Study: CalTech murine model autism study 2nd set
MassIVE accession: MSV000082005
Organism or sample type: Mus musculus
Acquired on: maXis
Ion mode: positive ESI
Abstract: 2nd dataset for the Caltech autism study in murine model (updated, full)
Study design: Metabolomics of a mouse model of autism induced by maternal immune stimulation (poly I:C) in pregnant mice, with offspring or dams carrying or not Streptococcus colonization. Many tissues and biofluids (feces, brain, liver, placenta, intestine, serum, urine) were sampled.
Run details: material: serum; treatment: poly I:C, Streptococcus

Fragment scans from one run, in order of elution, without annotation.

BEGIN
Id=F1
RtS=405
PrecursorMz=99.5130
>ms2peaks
78.999 -> 0.46
87.004 -> 0.21
88.006 -> 0.37
90.010 -> 0.26
92.949 -> 0.14
97.009 -> 1.00
END

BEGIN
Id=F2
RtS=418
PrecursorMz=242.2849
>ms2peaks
85.092 -> 0.05
96.089 -> 0.03
112.118 -> 0.02
116.970 -> 0.04
174.897 -> 0.06
183.213 -> 0.04
191.010 -> 0.03
202.877 -> 0.05
208.883 -> 0.04
220.879 -> 0.06
231.917 -> 0.07
237.279 -> 0.08
238.927 -> 0.04
242.287 -> 1.00
END

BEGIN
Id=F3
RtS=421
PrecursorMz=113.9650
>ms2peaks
89.951 -> 0.38
90.999 -> 1.00
99.006 -> 0.60
108.015 -> 0.82
END

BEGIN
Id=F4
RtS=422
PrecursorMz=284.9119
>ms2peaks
194.909 -> 0.48
215.886 -> 0.23
217.905 -> 0.28
220.874 -> 0.36
225.890 -> 0.23
226.897 -> 0.23
228.896 -> 0.32
230.884 -> 0.31
233.903 -> 0.62
235.897 -> 0.37
241.880 -> 0.24
242.250 -> 0.26
245.821 -> 0.31
251.911 -> 0.95
259.893 -> 1.00
261.837 -> 0.37
261.890 -> 0.46
263.883 -> 0.26
265.255 -> 0.36
269.924 -> 0.26
278.265 -> 0.38
279.905 -> 0.68
END

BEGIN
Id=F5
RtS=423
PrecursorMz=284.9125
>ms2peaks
83.021 -> 0.48
97.103 -> 0.46
98.966 -> 0.41
153.961 -> 0.57
155.978 -> 0.52
192.864 -> 0.77
194.871 -> 0.45
210.883 -> 0.91
228.897 -> 0.39
233.891 -> 0.52
237.143 -> 0.45
237.913 -> 0.57
238.881 -> 0.68
242.152 -> 0.50
242.279 -> 0.54
243.880 -> 0.50
252.911 -> 0.43
261.895 -> 0.77
263.894 -> 0.59
279.905 -> 1.00
281.904 -> 0.63
283.258 -> 0.39
END

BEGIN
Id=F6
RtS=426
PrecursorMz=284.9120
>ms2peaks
194.846 -> 0.32
202.874 -> 0.32
215.888 -> 0.57
228.896 -> 1.00
230.875 -> 0.67
231.908 -> 0.43
238.879 -> 0.39
238.935 -> 0.43
243.257 -> 0.37
243.882 -> 0.52
245.881 -> 0.44
249.922 -> 0.32
251.910 -> 0.63
253.919 -> 0.43
258.888 -> 0.36
259.892 -> 0.43
261.900 -> 0.76
269.906 -> 0.35
278.958 -> 0.40
279.899 -> 0.68
281.895 -> 0.39
283.261 -> 0.52
END

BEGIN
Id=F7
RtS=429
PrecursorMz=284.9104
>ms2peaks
81.068 -> 0.24
113.060 -> 0.24
116.969 -> 0.22
139.003 -> 0.47
165.090 -> 0.29
176.007 -> 0.27
202.902 -> 0.31
210.875 -> 0.24
220.914 -> 0.35
224.052 -> 0.29
228.898 -> 0.33
233.900 -> 0.45
238.878 -> 0.68
251.907 -> 0.37
261.894 -> 0.89
263.890 -> 0.44
266.020 -> 0.35
279.874 -> 0.24
279.909 -> 1.00
280.942 -> 0.39
281.905 -> 0.60
283.268 -> 0.56
END

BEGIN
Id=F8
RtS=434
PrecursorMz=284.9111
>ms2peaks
85.098 -> 0.26
137.160 -> 0.31
194.892 -> 0.27
228.863 -> 0.33
228.891 -> 0.30
233.901 -> 0.31
237.934 -> 0.38
238.883 -> 0.39
243.257 -> 0.55
244.046 -> 0.30
247.132 -> 0.33
251.908 -> 0.41
259.892 -> 0.32
261.892 -> 0.55
262.890 -> 0.60
263.897 -> 0.29
263.958 -> 0.33
268.259 -> 0.31
279.898 -> 1.00
280.910 -> 0.40
281.914 -> 0.49
283.270 -> 0.34
END

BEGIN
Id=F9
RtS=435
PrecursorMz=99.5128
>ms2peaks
87.004 -> 0.21
92.949 -> 0.10
96.009 -> 0.13
97.010 -> 1.00
98.005 -> 0.13
END

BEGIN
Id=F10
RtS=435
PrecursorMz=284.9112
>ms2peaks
74.938 -> 0.24
88.070 -> 0.24
116.972 -> 0.34
174.901 -> 0.22
184.858 -> 0.27
208.885 -> 0.23
217.877 -> 0.25
220.865 -> 0.36
224.883 -> 0.26
229.856 -> 0.24
233.899 -> 0.31
242.249 -> 0.70
243.239 -> 0.23
243.895 -> 0.74
245.849 -> 0.23
251.917 -> 0.38
253.004 -> 0.32
259.894 -> 0.22
261.888 -> 1.00
279.901 -> 0.45
280.909 -> 0.30
283.221 -> 0.23
END

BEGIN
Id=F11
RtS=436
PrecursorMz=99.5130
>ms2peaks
78.999 -> 0.09
87.003 -> 0.12
88.005 -> 0.40
96.009 -> 0.21
97.010 -> 1.00
98.007 -> 0.19
END

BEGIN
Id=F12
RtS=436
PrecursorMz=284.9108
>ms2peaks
83.016 -> 0.29
117.962 -> 0.25
121.103 -> 0.32
135.970 -> 0.26
190.860 -> 0.26
192.868 -> 0.38
210.884 -> 0.46
210.926 -> 0.25
229.870 -> 0.29
231.908 -> 0.33
238.881 -> 0.64
242.248 -> 0.31
243.247 -> 0.27
243.888 -> 0.57
246.901 -> 0.26
251.910 -> 0.31
260.900 -> 0.25
261.899 -> 0.74
262.862 -> 0.25
263.886 -> 0.47
279.907 -> 1.00
280.970 -> 0.33
END

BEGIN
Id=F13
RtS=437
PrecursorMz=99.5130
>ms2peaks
76.937 -> 0.12
87.005 -> 0.43
88.006 -> 0.26
93.955 -> 0.09
96.011 -> 0.11
97.010 -> 1.00
97.074 -> 0.07
97.090 -> 0.09
98.007 -> 0.25
END

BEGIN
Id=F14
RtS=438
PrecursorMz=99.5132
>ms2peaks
87.006 -> 0.64
88.004 -> 0.27
90.998 -> 0.21
96.014 -> 0.23
97.008 -> 1.00
98.012 -> 0.35
END

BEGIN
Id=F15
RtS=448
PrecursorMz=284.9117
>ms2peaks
115.965 -> 0.65
136.990 -> 0.35
148.960 -> 0.30
181.010 -> 0.30
192.873 -> 0.34
192.907 -> 0.30
208.876 -> 0.33
210.891 -> 0.33
215.035 -> 0.28
220.871 -> 0.30
233.899 -> 0.49
233.934 -> 0.41
239.881 -> 0.35
242.200 -> 0.34
243.844 -> 0.30
251.874 -> 0.33
256.890 -> 0.90
261.897 -> 0.49
262.899 -> 0.72
268.257 -> 0.28
269.322 -> 0.48
279.906 -> 1.00
END

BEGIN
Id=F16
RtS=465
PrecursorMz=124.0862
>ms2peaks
113.963 -> 0.09
115.967 -> 0.18
117.959 -> 0.07
124.087 -> 1.00
END

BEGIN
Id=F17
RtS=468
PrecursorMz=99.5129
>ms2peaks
78.998 -> 0.13
87.007 -> 0.31
88.002 -> 0.18
96.010 -> 0.32
97.012 -> 1.00
END

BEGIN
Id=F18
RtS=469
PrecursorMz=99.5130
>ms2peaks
88.005 -> 0.11
88.025 -> 0.19
90.948 -> 0.14
96.009 -> 0.15
97.010 -> 1.00
98.010 -> 0.32
END

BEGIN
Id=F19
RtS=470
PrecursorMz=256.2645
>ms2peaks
115.966 -> 0.10
117.960 -> 0.09
141.026 -> 0.09
190.883 -> 0.09
192.912 -> 0.07
210.885 -> 0.11
212.878 -> 0.09
213.895 -> 0.10
213.919 -> 0.10
214.146 -> 0.06
220.881 -> 0.05
233.897 -> 0.38
233.995 -> 0.10
235.879 -> 0.14
235.997 -> 0.12
236.728 -> 0.06
240.268 -> 0.06
251.908 -> 0.26
253.885 -> 0.04
256.264 -> 1.00
END

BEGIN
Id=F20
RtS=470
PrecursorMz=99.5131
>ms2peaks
78.990 -> 0.18
88.004 -> 0.37
89.002 -> 0.20
89.115 -> 0.21
96.009 -> 0.23
97.010 -> 1.00
98.010 -> 0.16
END

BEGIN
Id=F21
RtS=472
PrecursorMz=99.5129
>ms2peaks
88.005 -> 0.30
96.007 -> 0.15
97.010 -> 1.00
98.007 -> 0.41
END

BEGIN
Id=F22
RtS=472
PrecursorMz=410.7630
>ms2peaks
85.101 -> 0.13
125.000 -> 0.24
131.004 -> 0.16
140.067 -> 0.13
163.019 -> 0.28
182.779 -> 0.12
184.080 -> 0.32
211.070 -> 0.20
229.991 -> 0.12
265.277 -> 0.27
294.782 -> 0.17
316.752 -> 0.15
331.202 -> 0.13
337.010 -> 0.13
342.159 -> 0.19
343.199 -> 1.00
351.862 -> 0.18
361.209 -> 0.63
362.183 -> 0.20
392.736 -> 0.25
408.830 -> 0.15
410.768 -> 0.46
END

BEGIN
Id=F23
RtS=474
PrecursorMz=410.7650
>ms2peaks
86.094 -> 0.24
125.006 -> 0.14
155.005 -> 0.15
181.005 -> 0.15
199.004 -> 0.24
202.048 -> 0.16
217.032 -> 0.17
235.102 -> 0.14
262.257 -> 0.20
293.979 -> 0.16
294.144 -> 0.14
319.183 -> 0.15
320.799 -> 0.15
343.193 -> 0.98
344.197 -> 0.17
345.202 -> 0.28
353.807 -> 0.17
356.350 -> 0.21
359.255 -> 0.14
361.206 -> 0.54
362.210 -> 0.28
410.761 -> 1.00
END

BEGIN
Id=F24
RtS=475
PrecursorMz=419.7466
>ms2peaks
86.097 -> 1.00
125.002 -> 0.24
151.051 -> 0.26
164.994 -> 0.24
181.030 -> 0.41
184.076 -> 0.35
191.019 -> 0.28
197.046 -> 0.26
203.017 -> 0.27
215.028 -> 0.27
221.049 -> 0.41
229.038 -> 0.71
245.064 -> 0.26
249.045 -> 0.53
277.064 -> 0.24
285.285 -> 0.24
358.174 -> 0.29
361.167 -> 0.74
362.165 -> 0.33
379.203 -> 0.27
400.812 -> 0.35
419.744 -> 0.59
END

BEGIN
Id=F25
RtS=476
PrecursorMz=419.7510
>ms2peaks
86.095 -> 1.00
93.053 -> 0.73
144.993 -> 0.46
157.015 -> 0.42
167.040 -> 0.43
173.025 -> 0.42
184.073 -> 0.94
189.010 -> 0.72
200.003 -> 0.45
211.051 -> 0.49
214.000 -> 0.48
249.038 -> 0.48
252.064 -> 0.43
272.963 -> 0.45
329.127 -> 0.48
358.167 -> 0.51
361.164 -> 0.90
363.159 -> 0.43
368.199 -> 0.60
371.686 -> 0.48
371.854 -> 0.58
409.274 -> 0.45
END

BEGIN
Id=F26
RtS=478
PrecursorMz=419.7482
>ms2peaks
125.003 -> 0.43
141.995 -> 0.36
142.977 -> 0.43
157.015 -> 0.51
163.014 -> 0.51
184.080 -> 0.86
231.036 -> 0.46
235.099 -> 0.49
239.058 -> 0.37
263.058 -> 0.37
285.694 -> 0.37
293.122 -> 0.40
356.868 -> 0.41
358.169 -> 1.00
359.170 -> 0.41
361.165 -> 0.62
362.171 -> 0.55
394.833 -> 0.36
399.776 -> 0.76
400.280 -> 0.51
409.816 -> 0.36
419.753 -> 0.47
END

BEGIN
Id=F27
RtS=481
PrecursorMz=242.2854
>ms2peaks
86.106 -> 0.07
194.888 -> 0.04
194.991 -> 0.05
210.926 -> 0.06
211.887 -> 0.03
235.902 -> 0.04
239.880 -> 0.07
242.288 -> 1.00
END

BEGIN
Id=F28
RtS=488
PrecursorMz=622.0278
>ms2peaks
229.930 -> 0.12
250.909 -> 0.08
309.950 -> 0.09
316.937 -> 0.08
332.939 -> 0.09
337.241 -> 0.09
390.772 -> 0.08
408.823 -> 0.08
411.274 -> 0.08
420.790 -> 0.08
431.498 -> 0.08
464.718 -> 0.10
472.762 -> 0.12
477.719 -> 0.08
489.129 -> 0.09
527.032 -> 0.16
543.262 -> 0.11
568.159 -> 0.09
588.686 -> 0.09
619.429 -> 0.15
620.376 -> 0.12
622.029 -> 1.00
END

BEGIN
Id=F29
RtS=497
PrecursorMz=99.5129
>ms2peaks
87.010 -> 0.11
87.991 -> 0.14
88.007 -> 0.28
96.009 -> 0.14
97.009 -> 1.00
97.054 -> 0.12
97.993 -> 0.12
98.006 -> 0.12
END

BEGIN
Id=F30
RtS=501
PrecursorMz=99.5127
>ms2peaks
76.933 -> 0.06
88.009 -> 0.22
92.946 -> 0.08
96.010 -> 0.11
97.010 -> 1.00
END

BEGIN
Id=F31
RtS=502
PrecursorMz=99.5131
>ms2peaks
87.004 -> 0.19
88.003 -> 0.56
89.001 -> 0.25
97.010 -> 1.00
97.030 -> 0.13
97.941 -> 0.21
98.008 -> 0.33
END

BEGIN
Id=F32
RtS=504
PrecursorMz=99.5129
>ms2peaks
88.005 -> 0.21
92.007 -> 0.32
94.949 -> 0.21
97.008 -> 1.00
97.026 -> 0.22
98.009 -> 0.56
END

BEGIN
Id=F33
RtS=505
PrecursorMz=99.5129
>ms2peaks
88.004 -> 0.14
88.022 -> 0.19
97.011 -> 1.00
END

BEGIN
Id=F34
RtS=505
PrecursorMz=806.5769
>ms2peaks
86.097 -> 0.02
125.000 -> 0.03
146.983 -> 0.02
160.807 -> 0.01
166.061 -> 0.02
184.074 -> 1.00
185.074 -> 0.05
621.488 -> 0.04
622.492 -> 0.01
745.485 -> 0.03
746.492 -> 0.02
804.556 -> 0.05
806.574 -> 0.12
END

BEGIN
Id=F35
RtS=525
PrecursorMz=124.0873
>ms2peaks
115.975 -> 0.09
124.089 -> 1.00
END

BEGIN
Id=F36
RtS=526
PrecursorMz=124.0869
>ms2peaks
115.967 -> 0.11
124.086 -> 1.00
END

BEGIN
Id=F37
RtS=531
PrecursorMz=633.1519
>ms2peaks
81.031 -> 0.04
149.045 -> 0.04
200.118 -> 0.04
223.065 -> 0.06
279.132 -> 0.04
286.012 -> 0.05
299.062 -> 0.04
300.065 -> 0.04
320.931 -> 0.04
357.061 -> 0.08
357.088 -> 0.04
360.811 -> 0.04
372.103 -> 0.13
373.098 -> 0.12
374.085 -> 0.07
375.103 -> 0.05
446.113 -> 0.05
447.121 -> 0.08
568.553 -> 0.04
590.650 -> 0.06
631.411 -> 0.07
633.148 -> 1.00
END

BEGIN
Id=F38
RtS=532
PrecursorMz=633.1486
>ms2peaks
167.060 -> 0.03
223.064 -> 0.04
225.060 -> 0.09
226.061 -> 0.04
227.055 -> 0.03
287.008 -> 0.06
298.091 -> 0.03
299.059 -> 0.04
301.062 -> 0.10
356.072 -> 0.04
357.068 -> 0.07
359.031 -> 0.03
371.106 -> 0.08
372.099 -> 0.06
373.100 -> 0.26
374.099 -> 0.09
447.123 -> 0.03
565.651 -> 0.03
624.951 -> 0.04
628.584 -> 0.03
631.395 -> 0.06
633.152 -> 1.00
END

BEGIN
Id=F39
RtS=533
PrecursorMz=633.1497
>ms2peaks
87.045 -> 0.10
203.187 -> 0.04
224.073 -> 0.04
225.037 -> 0.04
225.058 -> 0.05
226.037 -> 0.05
268.993 -> 0.04
288.016 -> 0.08
298.077 -> 0.04
299.058 -> 0.07
299.090 -> 0.05
355.063 -> 0.11
356.066 -> 0.07
357.070 -> 0.08
360.033 -> 0.06
372.097 -> 0.09
373.100 -> 0.15
429.091 -> 0.06
447.124 -> 0.11
584.667 -> 0.06
631.403 -> 0.05
633.153 -> 1.00
END

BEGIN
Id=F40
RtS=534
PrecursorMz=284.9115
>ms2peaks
117.975 -> 0.21
118.978 -> 0.19
163.078 -> 0.25
168.041 -> 0.22
194.860 -> 0.21
210.892 -> 0.56
217.900 -> 0.30
221.872 -> 0.25
228.896 -> 0.35
229.886 -> 0.20
230.879 -> 0.22
233.899 -> 0.50
238.888 -> 0.24
245.883 -> 0.47
246.920 -> 0.29
256.892 -> 0.37
259.902 -> 0.24
261.890 -> 1.00
263.142 -> 0.21
279.899 -> 0.55
280.908 -> 0.25
281.903 -> 0.63
END

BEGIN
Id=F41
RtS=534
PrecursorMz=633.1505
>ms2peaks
208.915 -> 0.05
216.101 -> 0.06
225.042 -> 0.07
227.046 -> 0.07
239.099 -> 0.04
285.817 -> 0.05
286.013 -> 0.04
299.062 -> 0.05
300.060 -> 0.05
301.067 -> 0.10
343.225 -> 0.05
356.070 -> 0.08
357.073 -> 0.07
362.958 -> 0.05
371.115 -> 0.08
373.097 -> 0.15
447.120 -> 0.07
448.125 -> 0.05
523.620 -> 0.05
563.761 -> 0.06
631.405 -> 0.08
633.150 -> 1.00
END

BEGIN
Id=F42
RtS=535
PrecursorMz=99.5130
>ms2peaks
87.004 -> 0.24
88.005 -> 0.21
97.011 -> 1.00
97.132 -> 0.18
END

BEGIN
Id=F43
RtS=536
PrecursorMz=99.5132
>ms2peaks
91.010 -> 0.14
97.010 -> 1.00
98.008 -> 0.24
99.513 -> 0.96
END

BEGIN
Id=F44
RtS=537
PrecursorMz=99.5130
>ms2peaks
78.997 -> 0.11
88.005 -> 0.84
97.010 -> 1.00
97.095 -> 0.16
END

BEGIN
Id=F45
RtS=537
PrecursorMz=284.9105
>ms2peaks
83.085 -> 0.28
113.057 -> 0.22
117.959 -> 0.17
184.091 -> 0.25
185.155 -> 0.19
202.875 -> 0.17
210.881 -> 0.21
228.899 -> 0.48
230.861 -> 0.25
230.888 -> 0.19
233.895 -> 0.32
234.908 -> 0.19
240.873 -> 0.18
242.286 -> 0.20
244.139 -> 0.17
258.874 -> 0.48
261.893 -> 0.40
263.887 -> 0.33
264.900 -> 0.43
279.902 -> 1.00
280.915 -> 0.18
283.147 -> 0.29
END

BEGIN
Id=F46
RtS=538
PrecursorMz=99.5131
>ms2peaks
88.005 -> 1.00
89.003 -> 0.17
96.009 -> 0.12
97.010 -> 0.88
98.008 -> 0.18
END

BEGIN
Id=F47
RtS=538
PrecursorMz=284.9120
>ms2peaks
116.974 -> 0.20
125.129 -> 0.18
159.991 -> 0.59
192.870 -> 0.45
203.887 -> 0.20
220.899 -> 0.31
228.892 -> 0.30
233.903 -> 0.35
234.910 -> 0.26
238.879 -> 0.59
244.880 -> 0.22
251.908 -> 0.24
252.913 -> 0.16
261.892 -> 0.95
262.897 -> 0.30
263.891 -> 0.19
279.863 -> 0.18
279.902 -> 1.00
281.900 -> 0.18
283.148 -> 0.32
283.246 -> 0.22
283.291 -> 0.19
END

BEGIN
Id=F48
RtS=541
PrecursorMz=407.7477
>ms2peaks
86.094 -> 0.73
102.092 -> 0.38
117.963 -> 0.32
124.997 -> 0.64
163.022 -> 0.47
171.033 -> 0.60
177.024 -> 0.56
184.073 -> 0.63
186.983 -> 0.36
189.006 -> 0.57
225.051 -> 0.43
233.951 -> 0.33
258.006 -> 0.35
262.259 -> 0.36
334.185 -> 0.37
337.118 -> 0.40
337.164 -> 1.00
338.172 -> 0.58
339.163 -> 0.53
341.168 -> 0.36
365.891 -> 0.31
398.368 -> 0.46
END

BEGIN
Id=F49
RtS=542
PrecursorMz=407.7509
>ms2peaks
86.098 -> 0.19
155.036 -> 0.26
174.997 -> 0.22
184.076 -> 0.47
185.009 -> 0.23
185.046 -> 0.19
189.006 -> 0.39
191.986 -> 0.24
199.030 -> 0.38
199.936 -> 0.31
201.000 -> 0.19
214.947 -> 0.36
221.225 -> 0.17
227.040 -> 0.20
270.922 -> 0.19
334.172 -> 0.31
335.147 -> 0.23
337.171 -> 1.00
339.157 -> 0.17
339.180 -> 0.20
405.180 -> 0.23
407.749 -> 0.92
END

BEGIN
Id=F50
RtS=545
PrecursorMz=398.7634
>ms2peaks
135.970 -> 0.10
162.945 -> 0.13
169.153 -> 0.13
184.052 -> 0.12
187.086 -> 0.14
218.985 -> 0.12
255.899 -> 0.11
266.969 -> 0.11
306.125 -> 0.11
319.194 -> 0.52
321.044 -> 0.12
321.184 -> 0.11
337.207 -> 1.00
338.217 -> 0.37
339.204 -> 0.17
351.869 -> 0.15
355.212 -> 0.24
356.850 -> 0.11
374.818 -> 0.13
379.301 -> 0.15
381.228 -> 0.13
398.761 -> 0.74
END

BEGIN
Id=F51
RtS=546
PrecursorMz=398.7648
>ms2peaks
86.101 -> 0.19
115.968 -> 0.13
116.957 -> 0.20
133.976 -> 0.12
166.068 -> 0.12
167.065 -> 0.25
202.055 -> 0.14
216.977 -> 0.17
223.083 -> 0.11
240.116 -> 0.21
333.839 -> 0.12
337.204 -> 1.00
338.205 -> 0.48
338.313 -> 0.15
338.359 -> 0.13
355.222 -> 0.17
360.774 -> 0.13
362.763 -> 0.12
373.819 -> 0.20
374.786 -> 0.13
397.106 -> 0.17
398.765 -> 0.45
END

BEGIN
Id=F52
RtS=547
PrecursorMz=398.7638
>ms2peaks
134.979 -> 0.07
163.001 -> 0.09
166.064 -> 0.06
168.872 -> 0.08
184.072 -> 0.09
184.898 -> 0.08
190.050 -> 0.12
263.885 -> 0.07
299.265 -> 0.08
302.870 -> 0.10
313.209 -> 0.10
319.190 -> 0.11
322.788 -> 0.16
331.216 -> 0.10
331.237 -> 0.10
337.208 -> 1.00
338.212 -> 0.13
339.223 -> 0.07
352.831 -> 0.08
356.836 -> 0.07
379.727 -> 0.10
398.760 -> 0.11
END

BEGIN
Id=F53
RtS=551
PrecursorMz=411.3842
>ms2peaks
105.060 -> 0.23
109.104 -> 1.00
125.991 -> 0.21
127.113 -> 0.78
158.993 -> 0.29
163.018 -> 0.31
176.983 -> 0.29
183.026 -> 0.28
184.076 -> 0.52
185.083 -> 0.22
187.003 -> 0.30
191.003 -> 0.27
199.858 -> 0.22
280.085 -> 0.23
338.269 -> 0.24
339.165 -> 0.64
340.165 -> 0.33
341.167 -> 0.27
394.373 -> 0.31
408.766 -> 0.27
409.031 -> 0.22
409.758 -> 0.29
END

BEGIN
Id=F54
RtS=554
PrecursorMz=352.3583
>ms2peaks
95.088 -> 0.12
97.103 -> 0.06
108.077 -> 0.08
119.089 -> 0.12
169.081 -> 0.04
184.068 -> 0.07
198.099 -> 0.10
335.343 -> 0.05
350.314 -> 0.08
352.360 -> 1.00
END

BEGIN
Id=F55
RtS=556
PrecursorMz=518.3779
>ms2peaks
117.068 -> 0.07
190.911 -> 0.06
249.068 -> 0.68
250.076 -> 0.07
279.098 -> 0.07
305.129 -> 0.37
361.159 -> 0.14
361.195 -> 1.00
362.188 -> 0.10
365.899 -> 0.06
408.937 -> 0.07
412.429 -> 0.07
417.257 -> 0.46
429.711 -> 0.07
473.319 -> 0.89
474.321 -> 0.32
478.340 -> 0.07
483.731 -> 0.07
484.725 -> 0.07
515.354 -> 0.19
516.662 -> 0.17
518.378 -> 0.45
END

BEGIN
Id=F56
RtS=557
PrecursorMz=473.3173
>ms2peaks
104.106 -> 0.06
147.120 -> 0.06
148.120 -> 0.08
155.042 -> 0.06
164.907 -> 0.08
173.037 -> 0.06
184.134 -> 0.09
249.066 -> 0.71
250.072 -> 0.07
291.246 -> 0.08
302.353 -> 0.08
305.135 -> 0.41
348.005 -> 0.08
355.172 -> 0.06
360.135 -> 0.07
361.194 -> 1.00
362.192 -> 0.28
364.207 -> 0.06
417.260 -> 0.50
418.265 -> 0.09
471.329 -> 0.20
473.319 -> 0.58
END

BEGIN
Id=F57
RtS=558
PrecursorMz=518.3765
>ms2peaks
84.016 -> 0.06
117.090 -> 0.06
184.075 -> 0.14
239.091 -> 0.05
248.747 -> 0.06
249.070 -> 0.29
290.822 -> 0.08
305.132 -> 0.35
306.141 -> 0.08
361.196 -> 0.91
362.194 -> 0.18
395.927 -> 0.05
402.105 -> 0.05
417.254 -> 0.33
418.254 -> 0.09
419.264 -> 0.12
472.065 -> 0.06
473.319 -> 1.00
474.327 -> 0.18
478.332 -> 0.09
515.351 -> 0.24
518.376 -> 0.29
END

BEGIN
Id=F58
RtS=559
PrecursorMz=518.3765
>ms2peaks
165.860 -> 0.09
173.036 -> 0.07
250.074 -> 0.14
258.838 -> 0.08
261.136 -> 0.07
263.071 -> 0.09
305.127 -> 0.28
337.210 -> 0.13
361.195 -> 0.91
361.380 -> 0.10
362.190 -> 0.18
376.140 -> 0.09
417.255 -> 0.54
418.268 -> 0.16
446.733 -> 0.08
473.320 -> 1.00
474.326 -> 0.27
475.321 -> 0.10
478.332 -> 0.11
515.359 -> 0.11
516.343 -> 0.12
518.377 -> 0.49
END

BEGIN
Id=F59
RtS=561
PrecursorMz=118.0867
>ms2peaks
76.934 -> 0.04
118.086 -> 1.00
END

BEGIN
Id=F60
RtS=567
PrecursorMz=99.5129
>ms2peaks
88.005 -> 0.22
88.059 -> 0.06
97.010 -> 1.00
98.010 -> 0.12
END
